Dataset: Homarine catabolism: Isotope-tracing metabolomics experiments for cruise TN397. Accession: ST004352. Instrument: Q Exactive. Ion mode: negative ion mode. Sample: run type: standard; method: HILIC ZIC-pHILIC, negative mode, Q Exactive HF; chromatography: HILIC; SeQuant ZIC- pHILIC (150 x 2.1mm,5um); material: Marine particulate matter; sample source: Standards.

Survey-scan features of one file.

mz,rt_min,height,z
134.071,4.32,2.5e5,-
225.089,4.32,1.1e5,-
123.019,4.32,9.4e4,-
139.050,4.32,8.8e4,-
147.056,4.32,8.6e4,-
187.073,4.32,8.3e4,-
199.062,4.32,5.2e4,-
134.054,4.32,4.5e4,-
123.067,4.34,2.0e5,-
98.035,4.34,1.3e5,-
79.029,4.34,1.1e5,-
119.035,4.34,1.0e5,-
179.057,4.34,6.4e4,-
84.019,4.35,1.8e5,-
115.050,4.35,8.1e4,-
110.071,4.35,4.8e4,-
93.033,4.37,3.4e5,-
114.935,4.37,8.6e4,-
100.970,4.38,6.8e4,-
228.070,4.38,5.1e4,-
88.003,4.40,7.4e4,-
61.027,4.41,9.7e4,-
170.996,4.41,7.5e4,-
112.014,4.41,6.3e4,-
92.049,4.43,1.3e5,-
188.094,4.43,1.1e5,-
196.063,4.43,8.2e4,-
82.960,4.43,7.0e4,-
213.074,4.44,1.2e5,-
61.005,4.44,7.9e4,-
112.985,4.44,4.6e4,-
61.998,4.46,1.6e5,-
191.057,4.46,6.4e4,-
336.328,4.47,6.4e4,-
117.091,4.47,6.0e4,-
95.975,4.47,5.4e4,-
226.830,4.49,1.2e5,-
214.080,4.49,9.9e4,-
96.044,4.49,6.7e4,-
115.006,4.49,4.7e4,-
380.714,4.50,3.6e5,-
214.081,4.50,1.1e5,-
157.012,4.50,8.0e4,-
140.046,4.50,7.9e4,-
83.043,4.50,7.2e4,-
61.009,4.50,7.0e4,-
199.074,4.50,6.0e4,-
116.034,4.50,4.7e4,-
61.036,4.53,1.4e5,-
146.055,4.55,6.7e4,-
93.028,4.55,6.4e4,-
126.931,4.55,5.8e4,-
125.071,4.55,5.1e4,-
159.031,4.55,4.6e4,-
61.001,4.56,4.2e5,-
255.948,4.56,7.7e4,-
213.089,4.56,6.6e4,-
123.952,4.56,4.7e4,-
301.552,4.56,4.2e4,-
141.001,4.58,1.3e5,-
226.924,4.58,6.2e4,-
270.813,4.58,5.9e4,-
150.030,4.59,5.2e4,-
87.019,4.61,6.5e4,-
142.050,4.61,6.3e4,-
79.029,4.62,8.2e4,-
188.093,4.62,6.5e4,-
112.014,4.62,6.3e4,-
116.933,4.62,4.5e4,-
100.970,4.64,8.4e4,-
155.036,4.65,4.9e4,-
99.055,4.67,6.6e4,-
123.997,4.67,4.3e4,-
61.043,4.70,6.3e4,-
131.035,4.73,4.8e5,-
61.003,4.73,2.7e5,-
121.059,4.73,8.4e4,-
164.046,4.73,8.0e4,-
96.044,4.73,6.6e4,-
211.074,4.73,6.3e4,-
143.036,4.73,6.2e4,-
134.054,4.73,6.1e4,-
87.019,4.73,5.8e4,-
257.078,4.73,5.6e4,-
149.083,4.74,8.5e4,-
239.140,4.74,7.0e4,-
255.100,4.74,5.4e4,-
164.107,4.74,5.0e4,-
115.075,4.76,2.4e5,-
93.020,4.76,5.2e4,-
191.057,4.76,5.0e4,-
95.975,4.77,6.4e4,-
150.030,4.79,7.3e4,-
91.039,4.79,5.0e4,-
143.071,4.80,8.4e4,-
88.047,4.80,5.4e4,-
171.138,4.80,4.3e4,-
100.970,4.82,1.1e5,-
293.176,4.82,7.2e4,-
78.918,4.82,7.1e4,-
201.089,4.82,6.8e4,-
174.067,4.83,1.1e5,-
170.996,4.83,8.7e4,-
112.051,4.83,7.2e4,-
239.106,4.83,7.1e4,-
189.089,4.83,6.2e4,-
136.034,4.85,1.8e5,-
115.029,4.85,1.1e5,-
153.066,4.87,5.2e4,-
230.105,4.88,7.6e4,-
109.941,4.88,6.8e4,-
101.004,4.88,5.8e4,-
135.970,4.94,8.6e4,-
61.043,4.94,6.2e4,-
187.073,4.94,6.0e4,-
159.031,4.94,5.9e4,-
61.027,4.96,1.1e5,-
79.029,4.96,1.0e5,-
336.328,4.96,7.7e4,-
228.089,4.96,7.0e4,-
176.057,4.96,5.8e4,-
147.056,4.96,5.1e4,-
109.051,4.97,1.6e5,-
200.094,4.97,1.5e5,-
120.019,4.97,1.4e5,-
84.044,4.97,1.1e5,-
146.046,4.97,9.7e4,-
80.024,4.97,9.2e4,-
94.004,4.97,8.9e4,-
61.037,4.97,8.7e4,-
203.093,4.97,8.7e4,-
143.035,4.97,8.5e4,-
119.035,4.97,8.1e4,-
188.057,4.97,8.0e4,-
169.051,4.97,7.0e4,-
108.039,4.99,1.6e5,-
201.078,4.99,1.0e5,-
72.992,4.99,9.4e4,-
193.073,4.99,8.3e4,-
96.044,4.99,8.2e4,-
229.084,4.99,5.1e4,-
226.918,5.00,6.1e4,-
63.999,5.02,1.1e5,-
126.030,5.02,5.1e4,-
156.056,5.03,1.1e5,-
134.054,5.06,5.3e4,-
133.040,5.08,1.5e5,-
139.050,5.08,1.1e5,-
243.100,5.09,7.3e4,-
137.071,5.09,6.7e4,-
149.082,5.12,7.8e4,-
176.057,5.12,5.6e4,-
93.008,5.14,3.3e5,-
187.061,5.14,2.0e5,-
204.089,5.14,1.0e5,-
101.287,5.14,6.8e4,-
101.078,5.15,1.3e5,-
230.140,5.15,1.2e5,-
187.073,5.15,6.1e4,-
160.062,5.17,1.7e5,-
164.046,5.17,1.2e5,-
146.054,5.17,9.5e4,-
84.044,5.17,9.2e4,-
134.059,5.17,7.9e4,-
121.059,5.17,7.7e4,-
83.043,5.17,6.2e4,-
123.067,5.18,2.1e5,-
94.004,5.18,1.3e5,-
152.046,5.18,1.3e5,-
166.062,5.18,1.1e5,-
140.046,5.18,1.1e5,-
210.078,5.18,1.0e5,-
142.040,5.18,8.6e4,-
203.094,5.18,8.5e4,-
96.044,5.18,8.5e4,-
230.105,5.18,7.8e4,-
135.050,5.20,3.0e5,-
292.141,5.20,1.2e5,-
196.063,5.20,9.0e4,-
185.083,5.21,1.3e5,-
80.024,5.23,8.8e4,-
201.089,5.23,7.2e4,-
135.043,5.24,1.5e5,-
68.024,5.24,1.1e5,-
117.055,5.26,2.3e5,-
61.036,5.26,1.6e5,-
199.073,5.26,8.9e4,-
129.091,5.26,8.1e4,-
155.036,5.26,6.7e4,-
133.059,5.29,1.6e5,-
110.024,5.29,8.9e4,-
123.019,5.29,8.6e4,-
169.051,5.29,8.6e4,-
154.087,5.30,1.1e5,-
114.935,5.30,9.2e4,-
102.055,5.32,1.9e5,-
119.024,5.32,1.9e5,-
137.035,5.32,1.7e5,-
110.043,5.32,1.3e5,-
188.057,5.32,9.2e4,-
112.014,5.32,8.3e4,-
115.050,5.32,8.1e4,-
100.970,5.33,3.8e5,-
76.003,5.33,1.4e5,-
197.042,5.35,2.0e5,-
225.089,5.35,1.3e5,-
158.072,5.35,1.2e5,-
82.960,5.35,1.0e5,-
213.074,5.37,1.8e5,-
141.001,5.37,1.3e5,-
72.008,5.37,1.2e5,-
191.093,5.37,1.1e5,-
226.914,5.37,8.7e4,-
96.984,5.37,7.7e4,-
160.051,5.38,1.5e5,-
103.039,5.38,8.7e4,-
135.055,5.40,1.8e5,-
158.046,5.43,1.7e5,-
188.094,5.43,1.0e5,-
170.996,5.43,8.5e4,-
101.078,5.44,2.9e5,-
129.055,5.44,1.0e5,-
147.030,5.46,1.1e5,-
210.059,5.47,2.1e5,-
164.046,5.47,7.2e4,-
101.006,5.49,2.5e5,-
100.761,5.49,1.7e5,-
129.091,5.49,9.7e4,-
161.046,5.50,1.8e5,-
202.073,5.50,1.6e5,-
85.040,5.50,8.9e4,-
84.017,5.50,7.4e4,-
216.089,5.54,1.3e5,-
63.999,5.55,1.0e5,-
249.970,5.58,2.2e5,-
148.062,5.58,1.9e5,-
173.046,5.58,1.5e5,-
109.051,5.58,1.1e5,-
104.024,5.62,2.2e5,-
167.057,5.62,2.0e5,-
94.040,5.62,1.5e5,-
100.761,5.64,2.5e5,-
92.032,5.64,1.4e5,-
284.268,5.64,1.0e5,-
128.034,5.66,4.2e5,-
72.008,5.66,1.3e5,-
103.030,5.67,2.4e5,-
104.031,5.67,1.1e5,-
89.013,5.71,3.0e5,-
61.036,5.71,1.8e5,-
157.123,5.71,1.7e5,-
101.117,5.71,1.4e5,-
61.027,5.74,1.6e5,-
73.016,5.75,1.4e5,-
100.761,5.80,3.9e5,-
160.062,5.80,2.1e5,-
113.054,5.80,2.0e5,-
210.059,5.80,1.7e5,-
213.073,5.80,1.7e5,-
108.056,5.81,3.6e5,-
108.019,5.81,3.6e5,-
172.062,5.81,3.5e5,-
162.067,5.81,3.1e5,-
104.024,5.81,2.2e5,-
133.040,5.81,2.2e5,-
162.078,5.81,2.0e5,-
158.047,5.81,1.8e5,-
104.031,5.81,1.6e5,-
183.067,5.81,1.5e5,-
159.067,5.83,5.0e5,-
138.066,5.83,4.9e5,-
186.078,5.83,4.2e5,-
177.078,5.83,3.5e5,-
99.019,5.83,3.4e5,-
149.046,5.83,3.2e5,-
67.029,5.83,3.2e5,-
111.019,5.83,3.2e5,-
76.003,5.83,2.0e5,-
135.056,5.83,1.9e5,-
65.997,5.84,4.6e5,-
127.050,5.84,2.5e5,-
161.046,5.84,1.9e5,-
165.077,5.84,1.5e5,-
100.761,5.86,4.3e5,-
61.115,5.86,4.2e5,-
190.073,5.86,1.9e5,-
101.099,5.86,1.3e5,-
113.035,5.88,2.0e5,-
256.237,5.89,1.6e5,-
61.027,5.91,1.6e5,-
184.062,5.92,2.4e5,-
166.062,5.92,1.9e5,-
69.008,5.94,5.1e5,-
107.024,5.94,4.8e5,-
71.013,5.94,4.8e5,-
116.024,5.94,3.5e5,-
144.056,5.94,3.5e5,-
173.083,5.94,3.2e5,-
84.008,5.94,3.0e5,-
84.019,5.94,2.7e5,-
123.067,5.94,1.9e5,-
96.056,5.95,4.9e5,-
93.008,5.95,4.7e5,-
187.062,5.95,2.2e5,-
173.046,5.95,1.8e5,-
205.159,5.97,1.7e5,-
172.957,5.98,1.6e5,-
100.929,6.00,2.3e5,-
198.078,6.01,3.4e5,-
174.078,6.01,2.2e5,-
137.940,6.03,3.6e5,-
103.030,6.05,3.4e5,-
115.075,6.05,3.2e5,-
135.030,6.05,2.7e5,-
101.287,6.08,5.0e5,-
100.761,6.08,4.6e5,-
61.036,6.08,2.2e5,-
126.904,6.08,2.2e5,-
168.049,6.08,1.6e5,-
87.008,6.09,2.0e5,-
115.039,6.09,1.4e5,-
214.080,6.09,1.2e5,-
96.969,6.11,4.2e5,-
119.034,6.11,3.4e5,-
162.078,6.11,2.1e5,-
213.073,6.14,2.0e5,-
161.083,6.15,2.9e5,-
123.067,6.15,2.3e5,-
134.072,6.18,3.9e5,-
113.035,6.20,1.7e5,-
123.987,6.20,1.4e5,-
100.761,6.22,3.8e5,-
210.059,6.22,1.7e5,-
203.056,6.23,4.2e5,-
99.008,6.23,2.9e5,-
104.031,6.23,2.4e5,-
162.078,6.23,1.9e5,-
167.057,6.23,1.9e5,-
160.051,6.23,1.4e5,-
157.123,6.23,1.4e5,-
301.553,6.25,1.2e5,-
103.030,6.26,4.7e5,-
112.998,6.26,1.5e5,-
215.074,6.28,1.6e5,-
226.905,6.28,1.5e5,-
116.024,6.32,3.4e5,-
135.055,6.32,2.1e5,-
101.098,6.32,1.7e5,-
256.237,6.34,1.7e5,-
210.059,6.34,1.5e5,-
143.107,6.34,1.5e5,-
133.040,6.35,1.9e5,-
65.997,6.38,4.9e5,-
121.040,6.38,3.2e5,-
113.035,6.38,2.3e5,-
183.067,6.40,1.5e5,-
226.903,6.41,1.2e5,-
215.074,6.43,1.9e5,-
61.036,6.46,2.2e5,-
98.035,6.46,1.5e5,-
72.008,6.46,1.1e5,-
117.055,6.49,1.8e5,-
84.019,6.50,2.9e5,-
112.998,6.50,1.2e5,-
115.039,6.52,1.4e5,-
100.971,6.53,3.6e5,-
142.040,6.53,8.8e4,-
158.047,6.58,1.9e5,-
156.056,6.58,1.1e5,-
67.029,6.61,3.5e5,-
134.071,6.61,3.4e5,-
177.078,6.61,3.0e5,-
125.035,6.61,2.9e5,-
94.029,6.61,2.6e5,-
139.050,6.61,2.5e5,-
161.046,6.61,2.5e5,-
198.078,6.61,2.4e5,-
202.073,6.61,2.4e5,-
201.078,6.61,2.3e5,-
162.078,6.61,2.2e5,-
184.062,6.61,2.2e5,-
190.073,6.61,2.2e5,-
133.040,6.61,2.2e5,-
94.040,6.61,2.1e5,-
123.067,6.61,2.0e5,-
112.051,6.61,2.0e5,-
119.024,6.61,1.9e5,-
104.024,6.61,1.9e5,-
165.078,6.61,1.8e5,-
160.051,6.61,1.7e5,-
109.051,6.61,1.7e5,-
187.062,6.61,1.6e5,-
225.089,6.61,1.6e5,-
216.089,6.61,1.6e5,-
92.033,6.61,1.6e5,-
213.089,6.61,9.4e4,-
189.078,6.63,2.9e5,-
87.044,6.67,4.3e5,-
154.087,6.69,1.3e5,-
101.005,6.70,2.8e5,-
